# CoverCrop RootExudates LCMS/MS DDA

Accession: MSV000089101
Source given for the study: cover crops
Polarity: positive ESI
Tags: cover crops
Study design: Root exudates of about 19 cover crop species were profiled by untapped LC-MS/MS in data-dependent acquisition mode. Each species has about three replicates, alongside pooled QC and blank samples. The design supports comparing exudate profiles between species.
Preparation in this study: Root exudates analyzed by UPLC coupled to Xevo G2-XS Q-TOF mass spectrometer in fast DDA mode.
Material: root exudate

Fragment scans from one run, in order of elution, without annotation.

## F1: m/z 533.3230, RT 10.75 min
(151.063 : 5346) | (168.045 : 6510) | (251.259 : 6974) | (281.178 : 10000) | (307.276 : 5578) | (338.109 : 6278) | (345.136 : 6974) | (359.315 : 8137) | (433.272 : 7438) | (460.304 : 5346) | (464.243 : 5578) | (473.304 : 6278) | (474.369 : 5114) | (488.231 : 5814)

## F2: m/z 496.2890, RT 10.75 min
(79.056 : 3913) | (85.107 : 2088) | (89.057 : 2608) | (151.072 : 2088) | (173.031 : 2870) | (197.074 : 3130) | (243.049 : 2608) | (328.902 : 2174) | (384.216 : 2697) | (438.268 : 2608) | (455.243 : 2697) | (457.237 : 3217) | (479.400 : 2174) | (496.282 : 10000)

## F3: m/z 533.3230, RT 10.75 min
(109.104 : 3918) | (165.090 : 3378) | (181.952 : 10000) | (227.026 : 3378) | (243.889 : 3243) | (258.148 : 3512) | (282.952 : 3918) | (346.241 : 3243) | (390.238 : 4863) | (448.158 : 3243) | (452.423 : 3783) | (471.317 : 3378) | (515.339 : 4863) | (526.232 : 4052)

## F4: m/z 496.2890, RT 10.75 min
(117.094 : 10000) | (137.052 : 7141) | (149.138 : 8570) | (187.910 : 5508) | (228.233 : 5508) | (239.133 : 5508) | (279.943 : 8367) | (327.748 : 9594) | (329.135 : 5918) | (382.268 : 7344) | (415.203 : 9594) | (433.211 : 7344) | (455.220 : 7957) | (468.814 : 6324)

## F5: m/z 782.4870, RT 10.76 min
(199.069 : 619) | (227.148 : 1060) | (381.245 : 1503) | (385.196 : 736) | (385.216 : 677) | (455.933 : 677) | (526.740 : 2062) | (571.116 : 1678) | (581.233 : 707) | (613.373 : 707) | (624.689 : 707) | (646.579 : 913) | (760.449 : 736) | (782.490 : 10000)

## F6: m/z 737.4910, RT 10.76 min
(89.066 : 561) | (370.236 : 607) | (374.230 : 514) | (376.133 : 561) | (422.243 : 584) | (451.282 : 561) | (478.266 : 467) | (526.282 : 1121) | (551.398 : 514) | (582.040 : 491) | (639.101 : 887) | (661.761 : 630) | (697.310 : 561) | (737.500 : 10000)

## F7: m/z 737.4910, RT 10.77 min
(117.096 : 3699) | (133.089 : 3300) | (172.025 : 5000) | (294.159 : 2500) | (374.288 : 3901) | (460.391 : 5700) | (461.146 : 2500) | (470.292 : 3000) | (587.340 : 2699) | (595.255 : 2699) | (617.033 : 2500) | (620.234 : 10000) | (721.635 : 3000) | (728.839 : 2900)

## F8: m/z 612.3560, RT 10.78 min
(232.190 : 1756) | (241.157 : 1945) | (286.030 : 2069) | (297.153 : 2007) | (306.266 : 1693) | (319.276 : 3826) | (385.182 : 2259) | (470.770 : 3890) | (487.273 : 10000) | (488.280 : 2321) | (489.260 : 2195) | (507.310 : 3511) | (571.362 : 2886) | (584.380 : 2069)

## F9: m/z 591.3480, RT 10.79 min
(125.137 : 10000) | (133.086 : 6136) | (164.919 : 6592) | (183.065 : 5684) | (301.020 : 5000) | (303.099 : 5000) | (337.210 : 5456) | (357.152 : 6820) | (361.144 : 7272) | (386.191 : 5684) | (412.211 : 5456) | (412.347 : 6592) | (438.282 : 4772) | (456.890 : 4772)

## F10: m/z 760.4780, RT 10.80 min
(133.096 : 8890) | (165.080 : 5776) | (505.351 : 5999) | (537.277 : 5776) | (575.842 : 5776) | (621.220 : 5555) | (641.397 : 9553) | (649.356 : 5776) | (664.376 : 8443) | (678.952 : 6445) | (698.304 : 5555) | (701.477 : 10000) | (721.049 : 5776) | (745.070 : 8890)

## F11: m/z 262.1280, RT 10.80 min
(67.057 : 3635) | (91.051 : 2828) | (95.086 : 2121) | (97.105 : 2726) | (109.071 : 2828) | (131.097 : 10000) | (146.040 : 2928) | (171.096 : 2425) | (192.076 : 3635) | (205.090 : 2221) | (219.104 : 2828) | (220.115 : 2121) | (230.100 : 2425) | (233.137 : 5049)

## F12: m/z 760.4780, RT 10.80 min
(288.917 : 594) | (399.387 : 712) | (417.102 : 594) | (469.509 : 665) | (489.479 : 807) | (501.918 : 1259) | (619.324 : 879) | (649.783 : 712) | (661.410 : 760) | (675.079 : 879) | (689.869 : 665) | (714.441 : 617) | (743.370 : 927) | (760.487 : 10000)

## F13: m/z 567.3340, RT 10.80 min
(176.108 : 2953) | (198.023 : 6137) | (227.242 : 2953) | (241.197 : 2841) | (291.104 : 3409) | (301.209 : 2613) | (353.163 : 6931) | (401.162 : 4887) | (401.261 : 2953) | (441.234 : 3750) | (465.497 : 3069) | (494.221 : 2728) | (559.016 : 4547) | (567.337 : 10000)

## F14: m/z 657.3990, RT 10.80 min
(111.050 : 3686) | (123.125 : 2949) | (201.124 : 4108) | (225.151 : 4002) | (315.305 : 3053) | (327.257 : 4002) | (342.217 : 4422) | (359.250 : 2421) | (412.209 : 2633) | (454.277 : 3369) | (561.340 : 3476) | (590.083 : 2633) | (639.524 : 2527) | (651.466 : 10000)

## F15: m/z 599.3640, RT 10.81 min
(127.151 : 5583) | (139.112 : 9071) | (149.082 : 6278) | (204.109 : 10000) | (307.176 : 8142) | (358.778 : 6745) | (376.241 : 7213) | (397.106 : 5583) | (402.151 : 5349) | (427.215 : 5118) | (449.215 : 6047) | (474.263 : 4885) | (558.530 : 4885) | (563.354 : 8840)

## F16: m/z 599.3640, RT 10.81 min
(133.091 : 10000) | (226.951 : 5680) | (242.927 : 7497) | (252.158 : 6591) | (258.097 : 6591) | (327.299 : 8182) | (346.221 : 8409) | (369.152 : 6818) | (464.213 : 5453) | (500.348 : 7271) | (540.303 : 6365) | (559.011 : 5680) | (562.349 : 8635) | (576.335 : 6591)

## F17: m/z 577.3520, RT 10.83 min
(107.089 : 10000) | (131.103 : 4528) | (301.074 : 4904) | (345.184 : 4528) | (382.785 : 5472) | (401.150 : 5846) | (405.231 : 4528) | (422.776 : 4904) | (477.276 : 4528) | (488.387 : 4338) | (519.604 : 5093) | (560.386 : 5093) | (563.623 : 5846) | (566.542 : 5472)

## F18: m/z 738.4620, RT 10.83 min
(215.149 : 441) | (251.147 : 525) | (427.249 : 462) | (502.419 : 546) | (507.222 : 504) | (542.331 : 504) | (579.453 : 693) | (621.226 : 546) | (634.041 : 1260) | (658.259 : 567) | (694.338 : 923) | (697.167 : 1952) | (707.390 : 588) | (738.471 : 10000)

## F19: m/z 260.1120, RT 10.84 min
(81.071 : 1477) | (121.067 : 1342) | (122.976 : 1342) | (136.930 : 1275) | (141.009 : 1275) | (163.115 : 2081) | (173.136 : 1342) | (198.127 : 1342) | (216.084 : 1409) | (216.101 : 2215) | (231.098 : 1342) | (231.112 : 3155) | (245.121 : 10000) | (258.052 : 1409)

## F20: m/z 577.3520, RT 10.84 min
(95.086 : 4230) | (171.126 : 4872) | (265.045 : 2949) | (301.079 : 3206) | (309.142 : 3461) | (385.175 : 8589) | (397.131 : 3717) | (413.958 : 10000) | (483.329 : 3077) | (495.114 : 7691) | (511.333 : 3589) | (537.309 : 3206) | (552.351 : 3206) | (566.382 : 5257)

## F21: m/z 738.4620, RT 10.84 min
(188.107 : 958) | (360.912 : 503) | (375.131 : 646) | (390.235 : 1053) | (399.079 : 503) | (506.840 : 623) | (512.055 : 670) | (551.135 : 814) | (635.377 : 862) | (657.108 : 934) | (665.244 : 790) | (667.601 : 551) | (710.387 : 646) | (738.471 : 10000)

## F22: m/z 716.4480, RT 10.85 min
(321.246 : 439) | (342.245 : 338) | (349.135 : 288) | (354.269 : 288) | (385.171 : 689) | (432.119 : 388) | (463.209 : 388) | (573.965 : 313) | (625.949 : 351) | (640.385 : 388) | (670.460 : 301) | (676.397 : 363) | (708.721 : 326) | (716.452 : 10000)

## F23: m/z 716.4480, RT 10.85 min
(105.070 : 5201) | (131.085 : 3334) | (161.129 : 4934) | (253.179 : 4401) | (275.251 : 3734) | (354.212 : 3467) | (436.225 : 10000) | (442.206 : 3334) | (517.289 : 3467) | (536.137 : 3334) | (537.354 : 3201) | (595.054 : 3467) | (662.613 : 4266) | (699.680 : 3334)

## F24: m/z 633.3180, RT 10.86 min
(105.066 : 9775) | (105.072 : 10000) | (105.077 : 6051) | (216.924 : 5636) | (415.163 : 8348) | (448.302 : 8554) | (477.185 : 7302) | (487.172 : 5841) | (535.498 : 7092) | (554.325 : 9600) | (571.065 : 7513) | (584.383 : 8974) | (592.969 : 5841) | (600.827 : 6261)

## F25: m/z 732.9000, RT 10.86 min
(164.926 : 217) | (233.146 : 244) | (271.155 : 271) | (356.759 : 226) | (445.292 : 875) | (449.969 : 280) | (504.135 : 514) | (515.343 : 253) | (525.139 : 289) | (586.373 : 370) | (651.404 : 316) | (716.348 : 253) | (726.520 : 226) | (732.908 : 10000)

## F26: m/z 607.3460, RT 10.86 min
(281.184 : 4618) | (287.064 : 4618) | (289.140 : 4232) | (385.190 : 4232) | (409.420 : 4809) | (420.948 : 4618) | (463.124 : 4232) | (467.392 : 4618) | (507.850 : 5385) | (521.099 : 10000) | (566.289 : 4618) | (571.333 : 5194) | (599.404 : 8656) | (600.481 : 5771)

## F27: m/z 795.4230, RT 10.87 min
(81.073 : 7295) | (322.927 : 5270) | (329.218 : 10000) | (484.380 : 2972) | (486.793 : 3784) | (508.238 : 2837) | (528.124 : 3648) | (563.507 : 4054) | (580.425 : 3241) | (619.308 : 5403) | (653.366 : 3784) | (674.845 : 3378) | (757.018 : 2972) | (781.070 : 3511)

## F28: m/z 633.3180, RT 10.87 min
(226.124 : 2580) | (292.309 : 5700) | (355.289 : 10000) | (385.162 : 2902) | (391.232 : 3978) | (402.157 : 3548) | (448.677 : 5700) | (490.304 : 3654) | (511.114 : 3011) | (553.323 : 3117) | (570.009 : 2687) | (590.364 : 3117) | (592.046 : 2580) | (596.270 : 2580)

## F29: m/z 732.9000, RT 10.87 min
(105.068 : 444) | (375.192 : 555) | (401.216 : 1091) | (402.171 : 573) | (410.189 : 591) | (499.258 : 536) | (589.123 : 629) | (616.465 : 629) | (652.825 : 499) | (673.397 : 776) | (679.889 : 481) | (686.974 : 518) | (711.904 : 998) | (732.909 : 10000)

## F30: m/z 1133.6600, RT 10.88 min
(288.137 : 597) | (379.766 : 220) | (553.500 : 251) | (698.178 : 848) | (734.048 : 199) | (939.512 : 345) | (970.876 : 230) | (1007.608 : 272) | (1019.151 : 209) | (1022.885 : 220) | (1049.096 : 272) | (1113.783 : 345) | (1124.087 : 272) | (1133.646 : 10000)

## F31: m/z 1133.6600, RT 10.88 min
(553.523 : 263) | (604.365 : 277) | (645.048 : 448) | (707.377 : 277) | (772.902 : 356) | (804.620 : 277) | (821.255 : 316) | (906.953 : 277) | (971.855 : 356) | (984.062 : 1212) | (1021.498 : 421) | (1024.023 : 329) | (1040.997 : 487) | (1133.645 : 10000)

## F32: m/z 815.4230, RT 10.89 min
(59.050 : 2632) | (101.061 : 7893) | (101.068 : 10000) | (106.048 : 2948) | (275.075 : 3158) | (485.962 : 4106) | (504.099 : 3369) | (532.382 : 8632) | (533.334 : 5578) | (583.372 : 3052) | (659.181 : 2948) | (663.334 : 4630) | (689.971 : 5472) | (796.905 : 4106)

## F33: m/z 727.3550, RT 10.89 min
(101.061 : 4784) | (145.122 : 5000) | (169.085 : 4784) | (270.161 : 6303) | (342.154 : 5219) | (385.180 : 10000) | (429.197 : 6087) | (475.205 : 4566) | (505.528 : 4784) | (589.247 : 7178) | (629.501 : 8700) | (648.229 : 6741) | (666.324 : 7178) | (722.369 : 6303)

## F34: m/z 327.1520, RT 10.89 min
(119.945 : 1393) | (138.970 : 1898) | (158.955 : 709) | (174.075 : 1292) | (212.066 : 1089) | (217.887 : 709) | (225.066 : 1367) | (225.082 : 1190) | (226.885 : 1038) | (239.089 : 1924) | (253.103 : 962) | (295.145 : 836) | (310.176 : 10000) | (327.154 : 836)

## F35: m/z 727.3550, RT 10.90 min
(67.019 : 1097) | (164.009 : 751) | (371.889 : 981) | (385.182 : 693) | (449.727 : 721) | (618.664 : 693) | (645.168 : 1732) | (683.443 : 721) | (694.957 : 924) | (703.874 : 2367) | (709.285 : 721) | (713.402 : 779) | (719.338 : 953) | (727.352 : 10000)

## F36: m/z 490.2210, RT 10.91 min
(153.089 : 6223) | (222.194 : 6667) | (272.085 : 8220) | (294.148 : 7332) | (308.065 : 7554) | (332.339 : 6445) | (380.256 : 7110) | (403.222 : 6889) | (409.238 : 9778) | (422.235 : 10000) | (450.312 : 6667) | (463.261 : 7332) | (472.316 : 6223) | (473.284 : 8885)

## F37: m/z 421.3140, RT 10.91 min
(72.047 : 704) | (89.068 : 867) | (118.010 : 651) | (168.034 : 894) | (210.089 : 651) | (242.291 : 975) | (265.133 : 732) | (298.852 : 704) | (322.275 : 867) | (324.290 : 10000) | (369.238 : 732) | (379.223 : 1246) | (381.202 : 1924) | (381.231 : 1030)

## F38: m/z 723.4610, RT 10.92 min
(279.233 : 508) | (293.185 : 753) | (335.869 : 490) | (356.164 : 678) | (459.189 : 527) | (492.269 : 490) | (591.363 : 546) | (663.348 : 1337) | (664.341 : 923) | (674.337 : 508) | (681.365 : 622) | (700.840 : 810) | (712.482 : 490) | (723.472 : 10000)

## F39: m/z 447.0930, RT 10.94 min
(73.049 : 1951) | (147.065 : 4333) | (207.030 : 3572) | (208.026 : 1462) | (209.034 : 1241) | (223.065 : 2028) | (224.064 : 2559) | (317.220 : 1039) | (324.986 : 1140) | (341.016 : 4028) | (342.017 : 1089) | (343.017 : 10000) | (344.008 : 2554) | (344.027 : 1222)

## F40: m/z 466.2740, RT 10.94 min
(224.949 : 494) | (385.179 : 10000) | (385.217 : 533) | (394.222 : 351) | (422.241 : 1218) | (423.236 : 416)

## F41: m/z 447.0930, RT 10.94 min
(73.047 : 3269) | (147.066 : 3716) | (148.074 : 1011) | (149.066 : 1058) | (207.032 : 5811) | (208.039 : 1294) | (341.014 : 2649) | (341.032 : 1270) | (342.018 : 3833) | (343.007 : 4473) | (343.025 : 10000) | (344.020 : 1207) | (358.309 : 1105) | (406.325 : 1459)

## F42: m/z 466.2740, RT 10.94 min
(224.939 : 374) | (224.949 : 804) | (384.897 : 447) | (385.179 : 10000) | (386.195 : 378) | (422.232 : 1265) | (423.238 : 391)

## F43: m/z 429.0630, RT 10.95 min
(153.123 : 2113) | (166.046 : 1869) | (171.008 : 2032) | (189.025 : 1625) | (215.193 : 2520) | (261.144 : 10000) | (270.885 : 1869) | (324.936 : 2032) | (324.998 : 2926) | (388.238 : 5852) | (389.156 : 2113) | (389.193 : 2601) | (411.346 : 1788) | (422.200 : 1869)

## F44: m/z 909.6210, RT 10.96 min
(224.247 : 398) | (488.123 : 596) | (564.228 : 764) | (610.339 : 352) | (634.991 : 352) | (675.162 : 352) | (704.002 : 367) | (797.508 : 398) | (832.077 : 367) | (852.415 : 367) | (868.398 : 352) | (891.146 : 841) | (898.460 : 413) | (909.612 : 10000)

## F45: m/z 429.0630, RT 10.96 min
(58.043 : 4190) | (110.058 : 2666) | (125.099 : 2856) | (171.017 : 2477) | (201.143 : 6568) | (247.140 : 3141) | (276.186 : 2381) | (302.146 : 10000) | (310.309 : 2190) | (337.115 : 2095) | (343.184 : 2190) | (375.800 : 2190) | (389.180 : 4761) | (402.336 : 2190)

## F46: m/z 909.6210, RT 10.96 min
(354.745 : 452) | (422.233 : 603) | (466.228 : 377) | (467.205 : 396) | (607.621 : 377) | (635.202 : 377) | (642.252 : 1149) | (725.289 : 528) | (735.443 : 377) | (762.274 : 396) | (849.634 : 471) | (853.362 : 396) | (879.753 : 414) | (909.610 : 10000)

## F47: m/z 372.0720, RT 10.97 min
(73.046 : 2048) | (205.057 : 1089) | (250.974 : 2157) | (258.091 : 784) | (267.003 : 10000) | (268.000 : 6201) | (268.988 : 2135) | (268.999 : 3333) | (269.982 : 762) | (282.050 : 1220) | (286.053 : 610) | (349.139 : 632) | (355.034 : 697) | (355.084 : 1002)

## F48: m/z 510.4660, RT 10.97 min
(133.090 : 2525) | (225.049 : 1572) | (228.237 : 2525) | (256.258 : 4316) | (256.269 : 10000) | (257.270 : 4572) | (279.126 : 1763) | (281.251 : 3906) | (309.283 : 2858) | (310.289 : 1572) | (345.114 : 1429) | (385.184 : 2430) | (464.149 : 1286) | (492.520 : 1429)

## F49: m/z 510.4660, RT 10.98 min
(220.124 : 988) | (228.227 : 1146) | (231.790 : 988) | (234.146 : 828) | (254.147 : 923) | (256.257 : 2546) | (256.270 : 10000) | (257.261 : 2930) | (257.277 : 796) | (274.291 : 828) | (281.246 : 2548) | (385.181 : 3567) | (393.157 : 1306) | (469.333 : 1560)

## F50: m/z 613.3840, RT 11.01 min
(117.094 : 5626) | (133.088 : 7197) | (182.137 : 3665) | (371.227 : 3665) | (401.253 : 3793) | (415.246 : 6805) | (415.261 : 10000) | (444.228 : 3402) | (513.279 : 4711) | (529.184 : 3533) | (530.114 : 3402) | (585.362 : 4579) | (597.424 : 4711) | (602.726 : 3665)

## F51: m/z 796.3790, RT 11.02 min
(158.118 : 660) | (273.155 : 611) | (335.153 : 831) | (488.199 : 586) | (498.891 : 562) | (604.292 : 611) | (610.367 : 684) | (643.323 : 855) | (649.167 : 513) | (655.187 : 586) | (655.459 : 611) | (672.452 : 562) | (715.446 : 1002) | (796.369 : 10000)

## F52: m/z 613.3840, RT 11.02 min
(133.085 : 4459) | (133.091 : 4781) | (177.116 : 2719) | (301.083 : 2719) | (309.302 : 2936) | (315.149 : 3043) | (400.359 : 3153) | (415.251 : 10000) | (425.733 : 2719) | (444.220 : 9252) | (450.304 : 2719) | (488.200 : 7500) | (518.351 : 4023) | (589.221 : 3262)

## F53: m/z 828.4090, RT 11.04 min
(278.775 : 1111) | (428.161 : 926) | (445.223 : 926) | (462.230 : 1357) | (466.216 : 1790) | (466.231 : 803) | (467.228 : 895) | (488.207 : 10000) | (489.210 : 1357) | (684.357 : 833) | (778.018 : 1389) | (786.075 : 957) | (803.123 : 2346) | (828.401 : 2341)

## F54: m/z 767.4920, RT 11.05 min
(163.148 : 266) | (257.245 : 266) | (345.130 : 279) | (560.104 : 372) | (615.393 : 399) | (641.346 : 319) | (663.158 : 293) | (669.453 : 479) | (699.096 : 505) | (709.381 : 864) | (710.362 : 279) | (736.388 : 425) | (750.825 : 332) | (767.498 : 10000)

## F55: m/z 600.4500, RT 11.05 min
(89.059 : 377) | (133.085 : 930) | (263.982 : 497) | (266.003 : 2101) | (280.020 : 773) | (318.274 : 304) | (318.282 : 702) | (319.113 : 423) | (351.078 : 313) | (478.181 : 10000) | (479.166 : 751) | (479.186 : 938) | (582.364 : 396)

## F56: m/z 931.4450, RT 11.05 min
(444.221 : 1843) | (445.797 : 1628) | (538.255 : 1500) | (622.317 : 3601) | (667.091 : 1029) | (682.336 : 1285) | (690.160 : 4458) | (730.391 : 1029) | (738.410 : 1115) | (811.066 : 1200) | (886.910 : 1329) | (895.957 : 1243) | (913.475 : 1715) | (931.437 : 10000)

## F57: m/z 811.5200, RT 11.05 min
(177.117 : 499) | (450.080 : 576) | (559.276 : 461) | (562.318 : 806) | (600.846 : 461) | (610.281 : 825) | (701.158 : 499) | (706.329 : 614) | (711.265 : 576) | (754.252 : 499) | (773.580 : 557) | (803.453 : 576) | (803.922 : 672) | (811.523 : 10000)

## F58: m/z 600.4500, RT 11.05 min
(89.062 : 395) | (257.242 : 373) | (265.994 : 356) | (266.013 : 984) | (280.016 : 524) | (336.090 : 348) | (383.136 : 314) | (432.168 : 483) | (478.181 : 10000) | (479.186 : 1884) | (511.867 : 390) | (540.467 : 432) | (559.127 : 382)

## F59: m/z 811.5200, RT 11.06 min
(89.065 : 457) | (288.693 : 555) | (300.216 : 375) | (343.227 : 815) | (446.122 : 375) | (462.334 : 620) | (540.146 : 506) | (569.168 : 457) | (665.014 : 424) | (710.100 : 473) | (725.290 : 848) | (766.407 : 375) | (803.032 : 636) | (811.517 : 10000)

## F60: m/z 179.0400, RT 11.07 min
(77.044 : 2017) | (90.051 : 5376) | (91.049 : 1078) | (92.060 : 1175) | (96.964 : 844) | (97.945 : 1266) | (102.045 : 1664) | (103.053 : 4172) | (105.070 : 2109) | (118.044 : 5859) | (133.066 : 10000) | (133.073 : 5874) | (153.070 : 2086) | (177.060 : 1102)

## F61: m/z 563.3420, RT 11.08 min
(97.109 : 3682) | (121.102 : 1654) | (249.171 : 1547) | (255.000 : 3361) | (281.186 : 1761) | (299.138 : 1440) | (351.299 : 1654) | (358.223 : 1921) | (407.062 : 2348) | (441.808 : 7473) | (441.824 : 2553) | (482.184 : 1600) | (521.386 : 1547) | (563.337 : 10000)

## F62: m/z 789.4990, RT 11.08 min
(117.090 : 872) | (177.111 : 731) | (474.571 : 675) | (549.484 : 787) | (552.125 : 1462) | (559.866 : 675) | (582.813 : 739) | (642.067 : 900) | (665.407 : 1575) | (673.411 : 675) | (710.411 : 1041) | (729.243 : 928) | (750.359 : 1210) | (789.498 : 10000)

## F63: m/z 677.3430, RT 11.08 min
(145.086 : 699) | (306.176 : 721) | (315.202 : 568) | (391.223 : 1115) | (397.235 : 568) | (475.659 : 590) | (491.253 : 546) | (520.223 : 831) | (580.078 : 721) | (596.958 : 634) | (636.416 : 787) | (659.085 : 568) | (670.919 : 568) | (677.353 : 10000)

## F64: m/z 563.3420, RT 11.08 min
(117.092 : 2400) | (220.013 : 2320) | (259.115 : 1921) | (269.994 : 5042) | (408.387 : 2640) | (441.804 : 3329) | (441.819 : 3586) | (441.836 : 2481) | (483.800 : 2400) | (489.845 : 2080) | (502.381 : 2561) | (545.349 : 6323) | (547.283 : 2080) | (563.339 : 10000)

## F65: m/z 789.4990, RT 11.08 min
(133.080 : 721) | (184.209 : 583) | (265.114 : 535) | (311.206 : 875) | (416.945 : 559) | (427.260 : 656) | (562.149 : 754) | (597.922 : 608) | (663.417 : 559) | (686.402 : 705) | (731.863 : 875) | (773.531 : 681) | (780.484 : 632) | (789.509 : 10000)

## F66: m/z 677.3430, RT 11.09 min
(337.172 : 1289) | (376.200 : 1289) | (431.753 : 1537) | (442.153 : 1884) | (535.078 : 1041) | (536.499 : 1240) | (546.177 : 1637) | (554.089 : 1041) | (580.440 : 1537) | (602.193 : 1488) | (623.422 : 1041) | (647.425 : 1041) | (668.367 : 1785) | (677.341 : 10000)

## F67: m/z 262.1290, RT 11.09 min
(114.971 : 3662) | (123.079 : 1690) | (123.088 : 3662) | (128.074 : 1620) | (129.070 : 5773) | (156.085 : 2676) | (161.113 : 2534) | (161.138 : 1620) | (180.920 : 1478) | (230.114 : 2676) | (236.145 : 1901) | (246.138 : 4380) | (247.143 : 10000) | (257.262 : 2394)

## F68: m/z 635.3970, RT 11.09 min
(201.164 : 3231) | (230.140 : 3384) | (310.242 : 4770) | (382.024 : 3693) | (414.253 : 4616) | (456.938 : 3538) | (457.831 : 4770) | (495.399 : 10000) | (495.889 : 4616) | (496.349 : 4616) | (579.313 : 4770) | (589.254 : 3384) | (595.176 : 3231) | (607.382 : 5230)

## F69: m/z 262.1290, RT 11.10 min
(82.062 : 1624) | (121.061 : 2820) | (147.122 : 4529) | (156.082 : 10000) | (163.125 : 2564) | (177.033 : 3332) | (221.107 : 2137) | (221.114 : 1709) | (222.127 : 1796) | (245.137 : 2137) | (247.132 : 9428) | (247.145 : 6831) | (248.145 : 1796) | (257.716 : 2820)

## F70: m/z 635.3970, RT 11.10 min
(165.124 : 3179) | (180.049 : 3973) | (180.111 : 4766) | (184.076 : 3179) | (495.392 : 7151) | (495.417 : 3973) | (516.170 : 4291) | (527.229 : 3497) | (548.996 : 3654) | (607.357 : 3336) | (607.373 : 5639) | (612.710 : 10000) | (615.642 : 4291) | (621.694 : 4766)

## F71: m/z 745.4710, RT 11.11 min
(133.089 : 4742) | (137.022 : 4574) | (471.193 : 5590) | (510.262 : 4574) | (529.425 : 4574) | (550.935 : 5930) | (604.781 : 5762) | (605.873 : 4066) | (643.642 : 4742) | (647.750 : 5082) | (666.337 : 6097) | (685.461 : 10000) | (719.478 : 4066) | (731.233 : 8976)

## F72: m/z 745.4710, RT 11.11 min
(172.135 : 503) | (294.147 : 503) | (472.723 : 549) | (479.281 : 549) | (509.809 : 892) | (516.166 : 1030) | (550.176 : 709) | (649.444 : 1058) | (663.989 : 847) | (672.854 : 1006) | (674.882 : 663) | (706.210 : 549) | (715.925 : 526) | (745.474 : 10000)

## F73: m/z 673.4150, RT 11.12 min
(71.083 : 5271) | (177.111 : 6363) | (201.108 : 10000) | (328.252 : 5452) | (347.166 : 8908) | (377.227 : 3998) | (401.209 : 7997) | (416.368 : 3998) | (456.217 : 6363) | (527.364 : 4725) | (548.987 : 5271) | (584.833 : 4179) | (589.132 : 3998) | (594.794 : 6363)

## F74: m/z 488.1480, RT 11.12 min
(184.114 : 4946) | (254.137 : 3709) | (269.079 : 3259) | (330.745 : 2921) | (331.970 : 2473) | (412.999 : 3370) | (422.241 : 2585) | (428.230 : 6968) | (444.212 : 8993) | (444.230 : 8414) | (445.264 : 3595) | (447.276 : 2473) | (471.335 : 10000) | (471.358 : 5842)

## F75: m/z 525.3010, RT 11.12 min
(89.067 : 9286) | (133.087 : 10000) | (145.128 : 3571) | (210.085 : 3715) | (228.972 : 5143) | (243.155 : 4142) | (254.244 : 3571) | (318.259 : 3715) | (408.220 : 4713) | (418.141 : 5855) | (425.865 : 3715) | (444.231 : 3858) | (491.281 : 3858) | (496.321 : 7570)

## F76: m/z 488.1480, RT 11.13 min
(113.068 : 2644) | (125.133 : 1627) | (209.112 : 1356) | (293.140 : 1424) | (305.220 : 1899) | (373.191 : 2034) | (444.195 : 4001) | (444.220 : 10000) | (445.213 : 4409) | (447.206 : 2644) | (447.321 : 1627) | (448.246 : 1424) | (471.345 : 7071) | (471.360 : 7761)

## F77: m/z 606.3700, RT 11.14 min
(153.057 : 6512) | (162.906 : 6742) | (198.901 : 6046) | (248.132 : 9301) | (265.189 : 10000) | (278.820 : 6742) | (313.214 : 6046) | (390.232 : 6279) | (453.172 : 6742) | (488.233 : 6512) | (525.285 : 5813) | (535.323 : 7675) | (543.305 : 6279) | (583.976 : 6512)

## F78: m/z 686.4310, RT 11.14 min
(69.070 : 637) | (89.064 : 637) | (173.135 : 1142) | (241.178 : 2124) | (277.810 : 611) | (401.284 : 876) | (422.193 : 770) | (495.269 : 717) | (589.369 : 717) | (599.712 : 664) | (643.450 : 876) | (645.361 : 876) | (655.397 : 850) | (686.435 : 10000)

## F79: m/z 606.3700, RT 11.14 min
(164.933 : 4684) | (252.104 : 2910) | (367.096 : 5062) | (374.746 : 3418) | (390.782 : 10000) | (416.265 : 3291) | (428.894 : 3037) | (464.255 : 3164) | (491.823 : 3291) | (494.399 : 3164) | (532.341 : 3164) | (555.846 : 3164) | (589.282 : 7592) | (592.704 : 5697)

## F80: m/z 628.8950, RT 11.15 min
(212.167 : 6073) | (220.053 : 6073) | (327.141 : 6073) | (353.175 : 9825) | (364.194 : 4287) | (409.148 : 9111) | (416.320 : 5357) | (447.048 : 4108) | (449.962 : 10000) | (505.262 : 4465) | (531.142 : 4287) | (544.306 : 5000) | (592.391 : 4643) | (626.451 : 4822)

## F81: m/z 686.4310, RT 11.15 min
(161.133 : 439) | (178.117 : 599) | (185.066 : 439) | (187.080 : 778) | (283.093 : 419) | (415.236 : 918) | (494.268 : 459) | (542.347 : 579) | (628.404 : 798) | (639.161 : 479) | (646.417 : 439) | (647.077 : 579) | (665.025 : 459) | (686.438 : 10000)

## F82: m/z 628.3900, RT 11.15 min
(101.065 : 2599) | (125.107 : 2126) | (135.118 : 2284) | (227.098 : 4252) | (238.078 : 9212) | (268.077 : 2362) | (382.666 : 2913) | (443.260 : 2599) | (455.034 : 2048) | (469.769 : 10000) | (529.215 : 2204) | (553.799 : 2126) | (560.168 : 2048) | (572.143 : 1968)

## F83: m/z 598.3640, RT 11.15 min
(144.076 : 648) | (147.102 : 922) | (213.056 : 523) | (275.198 : 798) | (293.302 : 523) | (305.160 : 523) | (405.253 : 598) | (463.245 : 623) | (481.578 : 972) | (489.918 : 1072) | (494.326 : 2942) | (559.026 : 947) | (580.463 : 598) | (598.373 : 10000)

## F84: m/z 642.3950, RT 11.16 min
(374.255 : 2474) | (379.018 : 3711) | (401.147 : 2888) | (420.823 : 3299) | (488.410 : 2578) | (496.846 : 3092) | (503.296 : 3711) | (514.178 : 2474) | (539.965 : 10000) | (599.388 : 5775) | (605.374 : 3506) | (608.453 : 3197) | (613.388 : 2783) | (613.899 : 2474)

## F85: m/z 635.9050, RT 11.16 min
(115.072 : 623) | (133.089 : 1013) | (278.119 : 623) | (313.280 : 1143) | (359.257 : 1117) | (407.187 : 675) | (461.291 : 1350) | (495.392 : 2871) | (495.414 : 2720) | (496.416 : 959) | (519.672 : 3428) | (581.075 : 909) | (607.373 : 598) | (635.914 : 10000)

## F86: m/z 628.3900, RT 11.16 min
(240.198 : 7193) | (263.169 : 5789) | (275.207 : 7015) | (289.066 : 3859) | (322.153 : 4211) | (333.193 : 3685) | (444.199 : 3685) | (479.247 : 6489) | (496.868 : 4559) | (503.281 : 4211) | (513.362 : 5263) | (514.222 : 4385) | (541.815 : 4033) | (583.399 : 10000)

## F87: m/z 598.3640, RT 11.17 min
(87.048 : 697) | (115.084 : 1219) | (265.154 : 871) | (281.119 : 610) | (308.198 : 1074) | (363.192 : 726) | (368.209 : 639) | (447.310 : 1016) | (511.195 : 755) | (514.227 : 1046) | (520.791 : 726) | (531.428 : 1219) | (581.497 : 1016) | (598.368 : 10000)

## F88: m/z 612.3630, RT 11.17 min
(152.091 : 3219) | (188.089 : 2299) | (210.149 : 2299) | (253.175 : 2414) | (371.745 : 6322) | (385.203 : 10000) | (416.891 : 4253) | (442.881 : 3908) | (451.401 : 3333) | (471.369 : 3794) | (490.190 : 7128) | (510.293 : 2529) | (526.189 : 4253) | (571.265 : 2414)

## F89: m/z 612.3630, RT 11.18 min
(261.146 : 2332) | (335.217 : 949) | (385.188 : 2015) | (395.192 : 1343) | (398.270 : 1067) | (403.912 : 949) | (423.206 : 1383) | (471.765 : 1383) | (490.182 : 1185) | (516.506 : 2332) | (572.192 : 988) | (580.941 : 1501) | (591.394 : 2529) | (612.370 : 10000)

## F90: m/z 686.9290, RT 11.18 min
(139.040 : 720) | (179.116 : 1110) | (305.211 : 750) | (315.116 : 660) | (423.200 : 900) | (432.698 : 660) | (458.294 : 810) | (518.243 : 1080) | (574.396 : 690) | (594.906 : 1230) | (609.759 : 1020) | (629.548 : 960) | (640.456 : 1170) | (686.939 : 10000)

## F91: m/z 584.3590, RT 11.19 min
(59.052 : 2223) | (185.091 : 2556) | (206.132 : 10000) | (235.124 : 3888) | (306.293 : 2889) | (371.678 : 2779) | (381.227 : 3112) | (411.891 : 2444) | (421.953 : 3668) | (504.202 : 4222) | (511.108 : 2889) | (520.382 : 2779) | (523.440 : 2444) | (549.402 : 2667)
